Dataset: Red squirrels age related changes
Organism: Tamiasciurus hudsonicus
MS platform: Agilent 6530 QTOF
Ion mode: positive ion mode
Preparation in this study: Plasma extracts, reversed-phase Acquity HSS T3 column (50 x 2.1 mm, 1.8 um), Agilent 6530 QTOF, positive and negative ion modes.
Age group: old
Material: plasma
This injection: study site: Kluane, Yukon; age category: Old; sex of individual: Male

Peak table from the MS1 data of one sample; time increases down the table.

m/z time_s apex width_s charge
722.301 1183 9.0e3 7 -
606.337 1183 5.0e3 8 -
663.411 1183 4.6e3 4 1
367.159 1183 4.3e3 5 -
293.208 1183 3.1e3 5 -
396.311 1186 6.9e3 5 1
437.304 1186 6.5e3 5 1
331.190 1186 1.8e4 4 1
291.195 1186 1.3e4 5 1
455.316 1186 1.1e4 5 1
267.194 1187 7.8e3 5 -
359.209 1187 6.1e3 7 -
399.202 1187 5.6e3 7 -
479.336 1187 4.4e3 4 1
501.318 1187 3.1e3 6 -
395.210 1187 2.9e3 4 -
227.201 1188 6.0e3 5 -
902.927 1188 5.0e3 6 -
315.236 1188 3.9e3 6 -
237.185 1188 7.4e3 5 -
311.220 1188 5.9e3 6 -
281.175 1188 5.5e3 4 -
430.247 1188 4.8e3 5 -
191.179 1188 3.5e3 5 -
339.247 1188 3.1e3 4 -
842.490 1189 8.3e3 5 -
359.214 1190 3.9e3 4 -
235.170 1191 1.4e4 5 1
221.154 1191 5.5e3 4 -
241.181 1191 5.0e3 7 -
299.202 1191 3.7e3 7 -
357.206 1191 3.5e3 6 -
521.273 1191 3.3e3 5 -
199.169 1191 2.9e3 5 -
239.165 1192 1.7e4 5 1
263.163 1192 1.3e4 5 1
365.231 1192 5.3e3 10 1
181.158 1192 3.7e3 5 -
606.345 1192 3.7e3 4 1
251.199 1195 5.4e3 3 -
140.989 1195 2.9e3 9 -
291.193 1196 1.1e4 3 1
140.994 1196 2.9e3 6 -
303.158 1196 1.8e4 5 1
249.157 1196 3.9e3 3 -
265.179 1197 1.1e4 5 1
264.131 1197 5.0e3 4 -
311.120 1198 7.5e3 6 -
645.361 1198 6.6e3 5 1
280.102 1198 3.9e3 4 -
167.142 1198 3.8e3 5 -
321.128 1198 3.8e3 5 -
323.132 1198 3.3e3 5 -
587.358 1198 1.1e4 5 1
296.223 1198 5.9e3 5 -
185.154 1198 5.8e3 6 -
280.099 1198 3.5e3 6 -
301.180 1199 8.0e3 5 1
420.277 1199 3.4e3 5 -
401.232 1200 3.8e3 9 -
379.248 1201 3.6e3 8 -
445.330 1201 9.4e3 5 1
606.333 1201 9.0e3 6 1
371.206 1201 8.7e3 5 -
463.340 1201 8.5e3 6 -
339.251 1201 7.0e3 5 1
612.293 1201 3.6e3 6 1
961.700 1202 2.1e4 3 1
851.554 1202 4.3e3 5 1
299.121 1202 3.8e3 6 -
624.311 1202 3.5e3 5 1
598.322 1202 3.3e3 4 1
526.409 1202 3.2e3 5 -
622.304 1202 5.6e3 5 1
331.199 1202 4.7e3 3 -
691.440 1202 2.9e3 5 1
281.176 1203 3.4e3 6 -
309.207 1203 3.2e3 5 -
596.284 1204 1.0e4 4 -
307.189 1204 6.5e3 5 -
291.219 1204 3.4e3 4 -
309.201 1204 3.3e3 6 -
303.231 1204 4.8e3 6 -
741.491 1204 3.9e3 6 1
514.304 1205 5.6e3 4 1
356.277 1205 4.6e3 4 -
330.254 1206 8.0e3 6 -
372.312 1206 5.3e3 5 -
249.185 1206 9.8e3 6 1
289.179 1207 1.3e4 6 1
354.247 1207 1.1e4 5 1
267.194 1207 8.0e3 5 1
365.230 1207 7.2e3 13 -
333.205 1208 1.9e4 5 1
311.222 1208 8.2e3 5 1
293.210 1208 6.5e3 9 -
227.200 1208 6.2e3 5 -
464.284 1209 1.8e4 10 1
522.287 1209 8.6e3 11 1
538.254 1209 4.1e3 9 1
544.271 1209 3.0e3 10 -
259.190 1212 5.5e3 4 -
305.173 1212 9.2e3 8 1
399.180 1213 6.6e3 4 1
301.141 1213 4.5e3 4 -
357.279 1214 1.1e4 5 1
303.160 1214 3.3e3 6 -
573.371 1214 3.1e3 3 -
111.044 1214 3.0e3 6 -
129.054 1215 1.2e4 6 1
223.169 1215 1.1e4 5 1
766.393 1215 8.3e3 5 -
295.226 1215 6.5e3 9 -
160.580 1215 5.7e3 5 -
341.107 1215 4.2e3 5 -
205.159 1215 4.1e3 5 -
375.288 1215 3.7e3 5 1
326.124 1215 3.4e3 5 -
163.148 1215 1.2e4 5 1
140.067 1215 8.7e3 5 -
325.134 1215 8.3e3 5 -
258.207 1215 7.9e3 5 -
529.315 1218 3.1e3 6 -
267.194 1218 1.3e4 5 1
225.150 1218 1.1e4 5 -
227.201 1218 8.3e3 4 1
310.235 1218 3.0e3 4 -
291.194 1219 1.0e4 7 -
251.200 1219 1.0e4 6 1
437.218 1219 4.1e3 5 -
167.013 1220 4.1e3 38 -
397.224 1220 4.0e3 5 -
403.247 1220 3.3e3 5 -
470.290 1220 3.0e3 5 -
142.970 1220 3.0e3 2 -
415.282 1220 8.5e3 4 1
635.376 1220 6.1e3 4 1
478.295 1220 4.4e3 4 1
456.310 1220 4.4e3 6 1
577.372 1221 5.5e3 5 1
521.273 1221 3.7e3 6 -
177.104 1223 1.4e4 6 2
239.164 1223 1.2e4 4 1
261.147 1223 1.2e4 5 1
353.204 1223 1.5e4 6 1
371.177 1223 3.5e3 4 -
667.446 1224 2.0e4 4 1
368.166 1224 5.6e3 4 -
197.617 1224 5.1e3 6 2
334.227 1224 4.4e3 4 2
683.417 1224 4.0e3 4 1
177.605 1224 3.5e3 4 -
950.806 1225 3.2e3 4 -
211.206 1225 3.0e3 5 -
404.265 1226 5.9e3 6 1
365.230 1228 8.8e3 6 1
251.201 1228 7.1e3 5 1
291.194 1228 1.2e4 7 -
973.009 1228 2.9e3 5 -
413.268 1230 7.0e3 6 1
391.283 1230 7.0e3 5 1
536.334 1230 3.5e3 5 -
503.334 1231 7.2e3 7 1
423.287 1231 6.2e3 5 1
833.427 1231 4.8e3 5 1
405.278 1231 4.0e3 5 1
500.307 1231 3.2e3 9 -
499.306 1231 5.2e3 5 -
200.201 1231 4.7e3 4 -
609.330 1231 3.4e3 6 -
636.315 1232 1.6e4 5 1
303.194 1232 1.5e4 5 1
263.199 1232 1.3e4 5 1
614.332 1232 1.2e4 5 1
613.326 1232 7.4e3 5 -
596.321 1232 7.1e3 5 1
631.358 1232 6.2e3 5 1
289.178 1232 4.5e3 6 -
390.156 1232 4.1e3 5 -
416.265 1232 1.1e4 5 1
437.191 1232 4.1e3 5 1
140.994 1233 3.0e3 33 -
295.226 1233 5.9e3 6 1
620.283 1233 3.0e3 5 1
335.220 1234 2.0e4 6 1
560.334 1235 5.0e3 5 1
432.329 1235 4.3e3 5 -
582.317 1235 4.2e3 5 1
427.212 1235 3.6e3 4 -
691.402 1236 1.3e4 5 1
457.366 1236 6.4e3 5 1
373.269 1236 3.4e3 3 -
633.397 1236 3.3e3 4 1
422.325 1236 1.3e4 5 1
431.277 1237 4.6e3 5 -
589.373 1237 4.4e3 6 1
356.264 1237 3.7e3 5 1
301.216 1237 3.0e3 6 1
365.137 1237 1.3e4 10 1
455.333 1237 4.2e3 4 1
647.374 1237 3.5e3 5 1
163.075 1237 3.1e3 10 -
445.293 1238 5.1e3 5 1
990.095 1239 3.0e3 6 -
365.229 1239 6.0e3 12 1
359.220 1240 5.4e3 5 -
319.226 1240 4.6e3 5 1
401.230 1241 7.8e3 4 1
333.205 1242 1.2e4 10 1
398.327 1242 6.2e3 5 1
357.279 1242 9.6e3 5 1
415.282 1242 7.5e3 5 1
393.262 1242 3.3e3 5 -
375.289 1242 3.1e3 5 1
355.226 1242 3.0e3 5 -
300.290 1244 9.3e3 4 1
289.156 1244 5.0e3 3 -
269.211 1245 3.3e3 9 -
291.194 1245 5.3e3 10 -
513.355 1246 1.1e4 5 1
455.350 1246 3.7e3 5 -
145.955 1246 3.5e3 29 -
397.223 1248 5.1e3 5 1
279.166 1248 1.9e4 4 1
149.023 1248 7.2e3 5 -
579.295 1248 3.3e3 3 1
57.071 1248 3.1e3 5 -
361.237 1248 3.1e3 6 -
277.213 1248 2.9e3 7 -
317.210 1249 9.2e3 5 1
293.210 1249 8.7e3 11 1
295.227 1249 5.1e3 5 1
241.217 1250 4.7e3 4 -
211.109 1251 4.9e3 5 -
413.217 1252 3.8e3 8 -
313.144 1253 8.2e3 5 1
468.330 1253 5.6e3 6 -
389.230 1254 6.0e3 4 1
850.432 1254 9.9e3 6 -
850.112 1255 1.7e4 5 -
850.336 1255 1.1e4 6 -
937.474 1255 9.7e3 4 -
850.522 1255 6.6e3 5 -
237.149 1255 3.0e3 5 -
941.170 1255 3.8e3 7 -
405.230 1255 3.7e3 6 -
463.271 1257 5.9e3 7 1
469.294 1258 1.7e4 5 1
279.161 1258 1.7e4 3 -
205.086 1258 1.1e4 5 1
302.144 1258 9.7e3 4 -
149.023 1258 7.7e3 5 -
915.596 1258 3.8e3 4 1
474.263 1258 3.5e3 6 -
447.311 1258 1.6e4 3 1
429.302 1259 3.4e3 4 1
251.166 1259 3.7e3 4 -
387.284 1260 3.4e3 2 -
527.346 1260 5.8e3 5 1
265.180 1261 4.2e3 4 -
385.235 1261 4.2e3 4 1
337.233 1261 1.4e4 7 -
315.195 1261 1.2e4 4 1
503.331 1261 3.2e3 8 -
499.306 1262 2.9e3 6 -
317.211 1263 4.9e3 7 1
457.368 1264 1.7e4 4 1
475.378 1264 6.0e3 4 1
389.231 1264 4.4e3 6 -
237.149 1264 6.0e3 4 -
385.228 1265 5.2e3 3 -
597.432 1265 4.9e3 4 1
316.246 1265 3.6e3 6 -
378.240 1266 9.4e3 4 1
239.165 1266 5.7e3 4 -
197.188 1266 2.9e3 4 -
359.221 1266 3.2e3 3 -
381.263 1267 1.2e4 4 1
363.254 1267 6.1e3 4 -
302.304 1267 3.7e3 3 -
443.290 1267 3.7e3 3 -
975.050 1267 3.3e3 4 -
424.343 1268 3.9e3 5 1
277.215 1269 3.0e3 13 1
874.032 1270 1.1e4 3 -
873.940 1270 1.4e4 5 -
433.330 1274 5.1e3 4 1
333.204 1275 3.3e3 5 1
455.311 1275 6.4e3 2 1
421.257 1275 3.6e3 3 1
403.246 1276 7.3e3 5 1
476.278 1276 9.8e3 5 1
454.294 1276 6.0e3 5 -
378.258 1276 4.0e3 5 1
540.365 1277 7.7e3 5 1
281.247 1277 1.0e4 4 1
507.366 1277 8.7e3 3 1
165.163 1277 4.6e3 4 -
225.184 1277 3.3e3 4 -
269.212 1278 5.6e3 4 1
299.257 1278 3.8e3 4 -
309.204 1278 1.3e4 4 1
283.229 1278 3.7e3 4 -
277.216 1279 1.4e4 4 1
259.206 1279 3.0e3 3 -
371.325 1280 6.6e3 4 -
305.246 1281 4.5e3 4 -
533.272 1281 1.7e4 4 1
373.275 1281 9.0e3 4 1
427.282 1283 1.2e4 4 1
540.366 1283 1.6e4 4 1
223.133 1283 1.2e4 4 1
562.347 1283 8.5e3 4 1
429.264 1284 1.2e4 3 1
447.272 1284 4.3e3 4 -
516.309 1284 3.3e3 4 1
468.309 1285 1.3e4 4 1
492.308 1285 6.8e3 4 1
490.290 1285 4.4e3 3 1
275.164 1285 2.9e3 9 -
436.285 1285 1.2e4 4 1
333.205 1285 9.4e3 3 -
482.309 1285 3.7e3 6 1
275.168 1285 3.4e3 6 -
253.215 1286 3.5e3 3 -
293.210 1287 1.6e4 4 1
617.367 1287 3.2e3 5 1
337.237 1287 4.7e3 15 -
393.274 1287 3.4e3 3 -
395.276 1287 3.0e3 4 1
297.243 1288 1.2e4 5 -
269.210 1288 9.9e3 4 1
392.277 1288 7.4e3 4 -
511.304 1288 3.2e3 3 1
280.237 1288 3.1e3 3 -
277.216 1288 9.1e3 5 -
335.215 1288 5.6e3 7 -
333.208 1289 3.1e3 4 -
527.345 1290 4.0e3 4 1
557.380 1290 5.7e3 3 -
225.184 1291 6.0e3 4 1
421.238 1291 5.7e3 3 -
408.310 1291 1.7e4 3 1
535.289 1291 1.2e4 4 1
249.185 1291 1.2e4 4 1
290.180 1291 5.8e3 4 -
321.236 1292 3.5e3 9 -
255.231 1292 1.4e4 3 1
427.283 1293 1.9e4 4 1
493.359 1293 9.1e3 3 1
405.296 1293 6.3e3 2 1
261.221 1293 3.9e3 5 1
777.403 1293 2.0e4 7 1
561.378 1293 1.4e4 6 1
339.194 1293 1.1e4 3 1
772.448 1293 3.8e3 6 1
299.202 1293 3.5e3 3 -
385.344 1293 3.0e3 6 -
393.262 1294 5.9e3 4 1
126.981 1294 3.4e3 19 -
293.209 1294 1.0e4 4 1
325.237 1294 3.2e3 6 -
375.250 1295 8.1e3 4 1
347.221 1295 7.4e3 7 1
593.400 1296 8.6e3 3 1
443.264 1296 7.7e3 8 1
455.307 1296 6.7e3 3 -
571.417 1296 4.2e3 4 1
527.342 1296 3.5e3 5 -
429.265 1296 6.0e3 6 1
577.407 1296 5.3e3 4 1
535.288 1297 8.2e3 4 1
126.983 1297 3.6e3 13 -
447.273 1297 8.0e3 9 1
311.256 1297 5.2e3 3 1
329.268 1297 4.5e3 3 -
405.266 1297 3.5e3 6 1
539.430 1298 1.1e4 4 1
301.217 1298 8.5e3 7 1
333.181 1298 3.7e3 6 -
501.319 1298 4.3e3 5 1
253.631 1299 8.0e3 3 2
158.998 1299 4.1e3 32 -
503.335 1300 1.2e4 4 1
141.959 1300 9.1e3 33 -
365.262 1300 4.2e3 2 -
496.311 1300 3.1e3 3 -
289.179 1300 1.4e4 4 1
249.185 1300 5.0e3 3 1
341.213 1301 7.0e3 5 1
381.232 1301 5.4e3 3 -
455.280 1302 1.5e4 4 1
199.169 1302 5.6e3 3 -
325.219 1302 3.7e3 2 -
337.240 1302 3.3e3 3 -
126.981 1302 3.2e3 5 -
351.245 1302 5.0e3 3 -
972.599 1302 3.6e3 3 -
330.266 1302 3.0e3 4 -
278.640 1303 1.9e4 4 2
